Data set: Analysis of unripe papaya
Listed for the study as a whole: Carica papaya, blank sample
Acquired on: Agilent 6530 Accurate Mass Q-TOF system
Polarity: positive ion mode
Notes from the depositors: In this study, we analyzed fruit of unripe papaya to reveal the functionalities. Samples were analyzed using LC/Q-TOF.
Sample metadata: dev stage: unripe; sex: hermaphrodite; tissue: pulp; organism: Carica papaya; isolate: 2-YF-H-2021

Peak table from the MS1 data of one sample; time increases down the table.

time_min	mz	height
23.11	168.049	3.0e3
23.16	97.968	1.6e3
23.18	191.162	1.6e3
23.20	112.006	2.1e3
23.30	261.108	1.5e3
23.33	239.129	2.1e3
23.33	261.106	1.4e3
23.37	232.189	3.3e3
23.39	115.074	1.3e3
23.47	198.938	1.4e3
23.47	139.111	3.0e3
23.48	143.000	2.4e3
23.52	173.151	1.7e3
23.61	182.969	1.3e3
23.69	221.072	2.7e3
23.70	182.968	1.3e3
23.73	115.075	4.4e3
23.73	299.181	2.0e3
23.76	163.037	2.7e3
23.82	152.035	1.3e3
23.82	84.960	3.4e3
23.93	291.179	2.4e3
23.94	256.151	1.6e3
23.94	241.132	1.3e3
23.95	308.205	4.0e3
23.97	256.154	1.5e3
24.03	256.153	1.5e3
24.04	241.132	1.3e3
24.05	239.249	2.3e3
24.05	182.967	1.4e3
24.08	158.968	1.4e3
24.08	223.988	1.5e3
24.15	158.969	1.4e3
24.20	343.292	2.7e3
24.26	278.085	2.1e3
24.27	323.078	1.5e3
24.28	240.253	1.8e3
24.28	271.172	1.8e3
24.29	57.034	1.3e3
24.29	123.043	3.9e3
24.29	256.153	3.4e3
24.29	307.101	3.4e3
24.30	105.033	1.8e3
24.47	199.177	2.2e3
24.54	107.070	1.3e3
24.62	128.022	1.3e3
24.66	225.195	2.0e3
24.66	225.193	1.7e3
24.67	193.154	1.7e3
24.71	286.272	1.8e3
24.71	285.289	2.0e3
24.75	211.167	1.6e3
24.77	143.002	1.7e3
24.78	266.150	2.7e3
24.78	193.155	1.9e3
24.78	175.146	1.5e3
24.79	223.987	2.2e3
24.81	251.180	1.3e3
24.82	211.167	1.6e3
24.83	193.155	1.8e3
24.84	182.966	1.5e3
24.88	193.151	1.6e3
24.98	254.137	2.4e3
25.03	277.082	1.3e3
25.04	290.267	2.3e3
25.11	240.130	2.1e3
25.13	237.113	1.3e3
25.17	182.968	1.5e3
25.21	270.169	1.5e3
25.23	205.140	1.9e3
25.27	205.142	1.4e3
25.28	404.203	2.0e3
25.28	418.223	1.4e3
25.31	128.022	1.3e3
25.34	254.137	4.4e3
25.35	268.154	1.4e3
25.36	259.093	1.3e3
25.41	240.129	1.4e3
25.42	112.006	1.7e3
25.49	184.132	2.0e3
25.49	164.077	1.3e3
25.49	152.106	1.3e3
25.50	128.022	1.4e3
25.57	220.189	2.1e3
25.57	240.131	1.6e3
25.59	240.128	1.3e3
25.61	288.287	2.0e3
25.61	200.235	2.4e3
25.64	205.141	1.3e3
25.65	302.267	1.5e3
25.66	143.000	2.2e3
25.67	182.969	1.3e3
25.69	97.968	1.3e3
25.70	182.965	1.7e3
25.72	267.193	3.6e3
25.72	107.070	1.5e3
25.74	171.147	1.4e3
25.75	128.022	1.3e3
25.82	112.006	1.9e3
25.83	258.241	3.1e3
25.89	387.178	2.2e3
25.95	225.146	1.5e3
25.95	112.006	1.7e3
25.98	225.193	3.0e3
25.99	111.010	1.7e3
26.00	228.194	1.7e3
26.05	163.130	3.2e3
26.05	228.194	1.5e3
26.07	84.960	2.9e3
26.07	430.204	1.4e3
26.08	59.057	1.4e3
26.09	168.049	2.5e3
26.10	456.155	1.3e3
26.10	127.027	2.7e3
26.10	796.333	1.4e3
26.10	205.578	1.3e3
26.10	427.134	3.3e3
26.11	147.064	3.1e3
26.11	488.258	2.1e3
26.11	811.304	1.9e3
26.11	790.374	3.7e3
26.11	205.077	2.7e3
26.11	263.090	1.3e3
26.12	455.152	3.2e3
26.12	129.053	2.7e3
26.12	487.242	1.9e3
26.12	795.330	2.6e3
26.12	390.189	2.2e3
26.12	111.009	1.7e3
26.14	433.236	2.0e3
26.14	430.202	2.2e3
26.15	514.246	3.0e3
26.16	141.957	3.4e3
26.17	424.278	1.7e3
26.18	153.089	2.0e3
26.18	143.000	1.6e3
26.18	427.224	1.8e3
26.18	228.195	1.5e3
26.19	223.987	1.7e3
26.19	127.071	4.1e3
26.19	59.056	1.3e3
26.20	125.974	3.1e3
26.20	178.105	2.4e3
26.20	121.051	1.8e3
26.20	427.187	1.7e3
26.21	127.012	3.2e3
26.22	84.952	2.4e3
26.22	230.347	2.6e3
26.27	205.123	1.5e3
26.27	59.050	1.3e3
26.28	163.116	4.0e3
26.28	125.975	3.1e3
26.28	261.085	2.4e3
26.28	111.000	1.5e3
26.28	426.099	1.4e3
26.28	204.120	3.4e3
26.28	142.989	1.7e3
26.29	141.945	3.4e3
26.31	168.035	2.5e3
26.35	261.108	3.2e3
26.37	127.023	4.1e3
26.40	112.006	1.6e3
26.40	228.266	4.2e3
26.42	84.959	2.6e3
26.43	223.987	1.7e3
26.44	168.049	2.5e3
26.44	371.325	2.3e3
26.45	59.049	1.4e3
26.46	371.323	2.7e3
26.46	228.195	1.8e3
26.47	141.957	3.7e3
26.48	143.000	1.8e3
26.49	111.009	1.9e3
26.50	171.146	1.3e3
26.51	436.287	2.2e3
26.51	463.298	2.1e3
26.51	228.193	1.6e3
26.51	240.130	1.3e3
26.53	427.225	1.6e3
26.53	153.089	1.5e3
26.55	405.209	4.1e3
26.55	127.013	3.3e3
26.56	410.132	1.9e3
26.57	426.101	1.7e3
26.57	111.998	1.5e3
26.57	59.047	1.4e3
26.57	163.117	4.2e3
26.57	142.988	1.7e3
26.57	223.972	1.3e3
26.58	141.946	3.1e3
26.58	125.975	2.8e3
26.58	404.172	2.2e3
26.58	513.201	2.2e3
26.59	84.952	2.0e3
26.59	261.087	2.4e3
26.59	389.148	1.4e3
26.62	404.206	1.5e3
26.63	418.218	2.2e3
26.63	240.130	1.3e3
26.64	151.034	4.5e3
26.64	228.194	1.7e3
26.65	230.246	2.0e3
26.66	112.006	1.8e3
26.66	261.108	3.0e3
26.67	143.000	1.9e3
26.68	330.261	1.7e3
26.71	230.245	1.7e3
26.72	198.938	1.3e3
26.74	59.051	1.4e3
26.76	230.248	1.5e3
26.77	318.297	1.4e3
26.79	404.200	1.3e3
26.81	293.208	1.3e3
26.81	230.246	1.5e3
26.82	311.219	1.9e3
26.84	117.091	1.3e3
26.84	228.194	1.8e3
26.91	125.986	3.1e3
26.92	276.266	1.5e3
26.94	178.056	1.7e3
26.94	171.147	1.5e3
27.00	84.960	2.4e3
27.00	242.282	1.9e3
27.02	425.133	2.4e3
27.03	418.223	2.9e3
27.03	388.182	2.2e3
27.03	409.159	1.9e3
27.04	404.204	2.7e3
27.05	240.130	1.3e3
27.07	59.051	1.3e3
27.12	249.186	1.6e3
27.13	249.182	2.2e3
27.13	425.133	1.3e3
27.13	141.957	3.4e3
27.15	640.341	3.0e3
27.15	223.987	1.8e3
27.15	168.049	2.5e3
27.17	125.985	2.7e3
27.20	258.277	3.8e3
27.20	555.289	1.4e3
27.21	252.996	2.4e3
27.21	360.045	1.6e3
27.21	174.991	1.4e3
27.22	250.998	3.6e3
27.22	98.983	1.6e3
27.22	358.047	1.6e3
27.28	111.009	1.8e3
27.28	228.194	1.6e3
27.36	127.023	3.7e3
27.36	171.147	1.5e3
27.38	209.057	1.3e3
27.42	107.069	1.3e3
27.46	256.223	1.4e3
27.51	376.256	1.6e3
27.53	112.007	1.7e3
27.55	256.225	2.2e3
27.56	261.108	3.3e3
27.56	228.192	1.6e3
27.61	89.059	2.2e3
27.62	250.237	2.2e3
27.62	241.176	2.1e3
27.64	250.235	2.2e3
27.65	318.188	1.4e3
27.66	223.985	1.3e3
27.68	228.195	1.3e3
27.71	228.192	1.7e3
27.74	111.009	1.5e3
27.74	112.006	1.6e3
27.75	437.190	1.5e3
27.75	119.085	1.7e3
27.76	453.164	2.3e3
27.76	447.254	2.3e3
27.76	473.261	3.5e3
27.77	228.191	1.5e3
27.84	318.189	1.6e3
27.85	114.090	1.9e3
27.86	223.987	1.5e3
27.86	143.000	1.6e3
27.87	616.342	2.0e3
27.92	402.188	2.2e3
27.95	240.130	1.3e3
27.95	237.182	1.7e3
27.98	286.156	1.5e3
27.98	69.070	2.0e3
27.99	285.154	2.9e3
27.99	478.290	2.1e3
28.01	199.167	3.2e3
28.01	387.178	2.4e3
28.01	417.203	1.8e3
28.01	194.114	1.3e3
28.05	194.116	1.9e3
28.11	588.311	1.6e3
28.12	782.563	1.6e3
28.17	782.570	1.4e3
28.19	782.560	1.7e3
28.20	125.986	2.6e3
28.27	171.147	1.6e3
28.31	185.116	1.3e3
28.34	417.203	1.6e3
28.36	172.095	1.3e3
28.45	453.165	2.0e3
28.45	473.262	1.9e3
28.45	205.151	1.3e3
28.46	416.211	3.2e3
28.46	446.250	4.1e3
28.47	111.010	1.7e3
28.53	258.277	2.9e3
28.53	117.090	1.4e3
28.53	240.131	1.3e3
28.56	171.147	1.6e3
28.56	107.070	1.4e3
28.58	258.277	1.8e3
28.59	227.194	1.5e3
28.61	129.126	1.8e3
28.62	217.178	3.2e3
28.62	286.158	1.8e3
28.62	69.070	3.6e3
28.63	200.171	4.2e3
28.63	301.130	1.4e3
28.63	228.194	1.6e3
28.64	171.146	1.4e3
28.69	223.987	1.4e3
28.71	117.091	1.3e3
28.72	59.052	1.4e3
28.76	415.208	1.3e3
28.77	237.109	1.4e3
28.78	163.037	1.9e3
28.79	454.290	1.8e3
28.84	168.049	2.0e3
28.86	112.006	1.3e3
28.87	532.345	2.1e3
28.89	537.303	1.7e3
28.90	353.265	1.7e3
28.90	399.355	2.1e3
28.91	171.147	1.8e3
28.92	564.311	1.5e3
28.93	172.100	1.4e3
28.94	498.340	1.8e3
28.95	171.146	1.8e3
28.95	111.042	1.6e3
28.95	171.100	3.6e3
28.95	129.053	2.8e3
28.95	225.089	2.3e3
28.96	195.104	1.6e3
28.96	189.111	1.5e3
28.96	112.005	1.4e3
28.96	280.259	1.3e3
28.98	172.097	1.3e3
28.99	111.009	1.5e3
29.00	215.163	1.5e3
29.05	59.052	1.4e3
29.05	388.211	1.4e3
29.06	261.108	2.4e3
29.06	302.231	1.5e3
29.06	237.111	1.6e3
29.07	302.228	1.5e3
29.09	172.097	1.4e3
29.16	158.152	1.3e3
29.17	261.109	2.2e3
29.19	302.231	1.8e3
29.21	237.181	1.6e3
29.22	332.117	2.8e3
29.22	281.049	1.6e3
29.23	224.063	1.4e3
29.24	522.354	1.9e3
29.24	299.080	1.4e3
29.24	277.211	1.4e3
29.25	315.091	2.4e3
29.27	277.215	1.5e3
29.28	431.218	1.7e3
29.28	414.227	1.7e3
29.33	414.224	1.5e3
29.35	537.375	3.1e3
29.35	280.261	1.4e3
29.36	172.113	2.8e3
29.37	221.116	4.3e3
29.38	228.194	1.9e3
29.38	271.317	1.7e3
29.40	240.132	1.4e3
29.45	515.864	3.1e3
29.45	311.220	2.3e3
29.45	293.209	1.6e3
29.45	111.114	1.3e3
29.47	228.195	1.6e3
29.47	286.308	2.0e3
29.48	620.354	1.7e3
29.49	435.245	2.0e3
29.50	280.261	2.5e3
29.52	417.238	1.7e3
29.53	253.178	2.3e3
29.53	240.131	1.3e3
29.54	304.297	2.1e3
29.57	458.310	1.5e3
29.57	199.168	1.4e3
29.57	449.327	1.3e3
29.59	435.250	1.9e3
29.59	228.195	1.8e3
29.61	472.340	2.2e3
29.61	199.167	1.6e3
29.62	523.353	3.2e3
